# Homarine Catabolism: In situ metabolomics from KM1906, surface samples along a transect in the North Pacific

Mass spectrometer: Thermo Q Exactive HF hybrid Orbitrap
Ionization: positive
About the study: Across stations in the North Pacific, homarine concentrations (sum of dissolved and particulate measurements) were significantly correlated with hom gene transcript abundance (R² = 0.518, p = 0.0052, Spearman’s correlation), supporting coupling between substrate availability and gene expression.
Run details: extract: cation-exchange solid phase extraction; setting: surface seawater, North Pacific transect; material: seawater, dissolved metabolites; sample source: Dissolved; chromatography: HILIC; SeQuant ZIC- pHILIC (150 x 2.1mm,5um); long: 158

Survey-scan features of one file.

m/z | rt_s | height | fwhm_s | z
179.092 | 110 | 8.6e4 | 5 | -
141.091 | 110 | 6.6e4 | 12 | -
237.196 | 110 | 6.5e4 | 14 | -
139.076 | 110 | 6.2e4 | 14 | -
136.076 | 110 | 4.9e4 | 13 | -
150.092 | 110 | 4.4e4 | 19 | -
242.223 | 110 | 3.6e4 | 9 | -
113.060 | 110 | 3.6e4 | 32 | -
227.315 | 110 | 3.5e4 | 6 | -
128.144 | 110 | 3.1e4 | 70 | -
399.892 | 110 | 2.8e4 | 12 | -
158.097 | 110 | 1.9e4 | 8 | -
302.185 | 111 | 7.3e4 | 8 | -
139.112 | 111 | 7.0e4 | 11 | -
400.888 | 111 | 6.6e4 | 112 | -
121.102 | 111 | 6.3e4 | 28 | -
229.191 | 111 | 6.0e4 | 9 | -
165.103 | 111 | 5.1e4 | 11 | -
176.107 | 111 | 4.7e4 | 10 | -
336.327 | 111 | 4.4e4 | 114 | -
133.085 | 111 | 4.1e4 | 9 | -
183.522 | 111 | 4.1e4 | 7 | -
184.821 | 111 | 3.9e4 | 7 | -
258.170 | 111 | 3.8e4 | 21 | -
166.123 | 111 | 3.6e4 | 16 | -
103.076 | 111 | 3.6e4 | 12 | -
192.102 | 111 | 3.5e4 | 8 | -
313.176 | 111 | 3.5e4 | 5 | -
183.150 | 111 | 3.3e4 | 11 | -
177.103 | 111 | 3.0e4 | 4 | -
175.133 | 111 | 3.0e4 | 13 | -
111.056 | 111 | 2.6e4 | 9 | -
158.082 | 111 | 2.4e4 | 8 | -
152.128 | 112 | 6.4e4 | 5 | -
324.168 | 112 | 6.1e4 | 7 | -
238.087 | 112 | 4.9e4 | 11 | -
184.302 | 112 | 3.9e4 | 7 | -
324.218 | 112 | 3.6e4 | 36 | -
157.123 | 112 | 3.1e4 | 10 | -
318.239 | 112 | 2.9e4 | 10 | -
88.051 | 112 | 2.9e4 | 55 | -
241.144 | 112 | 2.5e4 | 12 | -
128.107 | 113 | 7.9e4 | 28 | -
342.108 | 113 | 6.5e4 | 29 | -
159.113 | 113 | 5.4e4 | 7 | -
353.937 | 113 | 3.8e4 | 120 | -
305.174 | 113 | 3.4e4 | 4 | -
199.170 | 113 | 3.0e4 | 25 | -
234.918 | 113 | 2.5e4 | 5 | -
159.102 | 113 | 2.4e4 | 10 | -
327.202 | 114 | 4.2e4 | 8 | -
267.181 | 114 | 3.5e4 | 9 | -
162.092 | 115 | 7.4e4 | 12 | -
346.175 | 115 | 6.9e4 | 15 | -
154.123 | 115 | 5.7e4 | 30 | -
182.118 | 115 | 5.6e4 | 35 | -
226.144 | 115 | 5.2e4 | 29 | -
240.066 | 115 | 4.3e4 | 10 | -
164.107 | 115 | 3.9e4 | 17 | -
343.215 | 115 | 3.4e4 | 10 | -
303.191 | 115 | 3.4e4 | 7 | -
396.917 | 115 | 2.9e4 | 11 | -
521.360 | 115 | 2.8e4 | 12 | -
474.895 | 115 | 2.7e4 | 17 | -
274.145 | 115 | 2.7e4 | 7 | -
182.060 | 115 | 2.3e4 | 11 | -
286.118 | 116 | 7.4e4 | 119 | -
125.037 | 116 | 4.5e4 | 4 | -
384.359 | 116 | 3.6e4 | 119 | -
299.162 | 116 | 3.1e4 | 13 | -
83.086 | 116 | 2.7e4 | 6 | -
256.060 | 116 | 2.6e4 | 22 | -
144.081 | 116 | 2.6e4 | 9 | -
332.186 | 116 | 2.6e4 | 29 | -
284.175 | 116 | 2.5e4 | 9 | -
107.061 | 116 | 2.4e4 | 19 | -
138.055 | 116 | 2.4e4 | 7 | -
114.105 | 116 | 2.0e4 | 9 | -
285.181 | 116 | 2.0e4 | 8 | -
220.097 | 117 | 6.0e4 | 8 | -
125.096 | 117 | 5.1e4 | 33 | -
298.157 | 117 | 5.0e4 | 11 | -
111.067 | 117 | 2.9e4 | 17 | -
196.155 | 118 | 7.9e4 | 6 | -
187.144 | 118 | 7.6e4 | 11 | -
152.107 | 118 | 7.1e4 | 12 | -
125.060 | 118 | 4.9e4 | 9 | -
229.155 | 118 | 3.2e4 | 11 | -
224.186 | 118 | 2.8e4 | 6 | -
204.160 | 118 | 2.7e4 | 6 | -
150.086 | 118 | 2.7e4 | 8 | -
167.118 | 118 | 2.3e4 | 7 | -
134.060 | 118 | 1.7e4 | 6 | -
148.076 | 119 | 7.8e4 | 10 | -
143.107 | 119 | 7.6e4 | 8 | -
264.160 | 119 | 2.9e4 | 29 | -
168.110 | 119 | 2.7e4 | 8 | -
130.066 | 119 | 2.7e4 | 14 | -
285.148 | 119 | 1.8e4 | 8 | -
209.139 | 120 | 5.5e4 | 9 | -
279.135 | 120 | 4.2e4 | 8 | -
168.066 | 120 | 3.3e4 | 7 | -
165.139 | 120 | 1.8e4 | 7 | -
149.096 | 121 | 5.0e4 | 27 | -
85.066 | 121 | 3.5e4 | 10 | -
156.991 | 121 | 2.3e4 | 8 | -
273.254 | 121 | 2.0e4 | 14 | -
148.040 | 121 | 2.0e4 | 12 | -
338.057 | 121 | 2.0e4 | 16 | -
234.918 | 121 | 1.9e4 | 6 | -
289.249 | 122 | 6.9e4 | 10 | -
196.076 | 122 | 6.3e4 | 10 | -
144.928 | 122 | 4.5e4 | 23 | -
220.155 | 122 | 2.9e4 | 11 | -
225.110 | 122 | 2.4e4 | 5 | -
248.129 | 122 | 2.0e4 | 9 | -
218.212 | 122 | 1.6e4 | 8 | -
141.114 | 123 | 8.1e4 | 5 | -
168.946 | 123 | 2.8e4 | 16 | -
93.045 | 123 | 2.7e4 | 20 | -
284.207 | 123 | 2.4e4 | 5 | -
87.056 | 123 | 2.2e4 | 21 | -
208.170 | 123 | 2.2e4 | 15 | -
183.169 | 123 | 2.0e4 | 15 | -
120.081 | 123 | 2.0e4 | 7 | -
137.108 | 123 | 2.0e4 | 11 | -
77.039 | 123 | 1.8e4 | 6 | -
112.087 | 123 | 1.8e4 | 5 | -
173.129 | 124 | 3.0e4 | 12 | -
177.103 | 124 | 2.2e4 | 15 | -
138.085 | 124 | 2.2e4 | 7 | -
343.296 | 124 | 6.1e4 | 29 | -
157.170 | 124 | 2.5e4 | 8 | -
360.181 | 124 | 2.4e4 | 17 | -
208.181 | 124 | 1.8e4 | 10 | -
181.134 | 125 | 4.0e4 | 7 | -
179.118 | 125 | 3.9e4 | 28 | -
155.071 | 125 | 2.5e4 | 4 | -
196.087 | 125 | 2.5e4 | 12 | -
680.481 | 125 | 2.2e4 | 14 | -
192.096 | 125 | 2.0e4 | 7 | -
117.091 | 126 | 8.6e4 | 7 | -
284.979 | 126 | 3.9e4 | 4 | -
183.150 | 126 | 3.7e4 | 11 | -
453.345 | 126 | 3.0e4 | 13 | -
288.113 | 126 | 2.9e4 | 24 | -
127.039 | 126 | 2.8e4 | 5 | -
134.072 | 126 | 2.6e4 | 5 | -
218.176 | 126 | 2.3e4 | 5 | -
186.186 | 126 | 2.0e4 | 6 | -
213.094 | 126 | 1.9e4 | 7 | -
709.516 | 126 | 1.6e4 | 4 | -
145.076 | 127 | 8.6e4 | 8 | -
133.086 | 127 | 7.7e4 | 6 | -
160.134 | 127 | 4.6e4 | 13 | -
177.113 | 127 | 4.2e4 | 6 | -
278.197 | 127 | 3.7e4 | 5 | -
428.276 | 127 | 2.7e4 | 15 | -
166.050 | 127 | 2.7e4 | 17 | -
198.128 | 127 | 2.2e4 | 10 | -
243.207 | 127 | 2.1e4 | 5 | -
82.066 | 127 | 1.9e4 | 9 | -
136.112 | 127 | 1.7e4 | 8 | -
182.139 | 128 | 8.2e4 | 6 | -
312.230 | 128 | 4.7e4 | 11 | -
115.089 | 128 | 4.0e4 | 5 | -
201.160 | 128 | 3.8e4 | 5 | -
445.001 | 128 | 3.2e4 | 5 | -
193.002 | 128 | 2.4e4 | 6 | -
735.132 | 128 | 2.4e4 | 4 | -
215.128 | 128 | 2.3e4 | 7 | -
134.060 | 129 | 4.8e4 | 7 | -
181.076 | 129 | 4.6e4 | 10 | -
243.100 | 129 | 4.2e4 | 4 | -
264.115 | 129 | 4.1e4 | 4 | -
136.100 | 129 | 4.0e4 | 6 | -
440.045 | 129 | 3.3e4 | 4 | -
157.076 | 129 | 2.8e4 | 11 | -
466.983 | 130 | 5.6e4 | 7 | -
186.055 | 130 | 3.8e4 | 19 | -
340.259 | 130 | 3.4e4 | 8 | -
84.058 | 130 | 2.4e4 | 13 | -
213.114 | 130 | 2.2e4 | 12 | -
230.175 | 131 | 6.7e4 | 7 | -
181.026 | 131 | 6.6e4 | 5 | -
181.097 | 131 | 5.5e4 | 9 | -
275.233 | 131 | 4.4e4 | 5 | -
150.027 | 131 | 3.4e4 | 13 | -
134.091 | 131 | 3.3e4 | 6 | -
162.055 | 131 | 3.0e4 | 6 | -
113.080 | 131 | 2.6e4 | 18 | -
536.166 | 131 | 2.5e4 | 5 | -
195.066 | 132 | 3.5e4 | 4 | -
133.076 | 132 | 3.3e4 | 6 | -
240.123 | 132 | 3.3e4 | 7 | -
66.035 | 132 | 2.4e4 | 15 | -
129.103 | 133 | 4.9e4 | 36 | -
262.144 | 133 | 3.0e4 | 34 | -
188.128 | 134 | 8.0e4 | 15 | -
206.045 | 134 | 7.9e4 | 4 | -
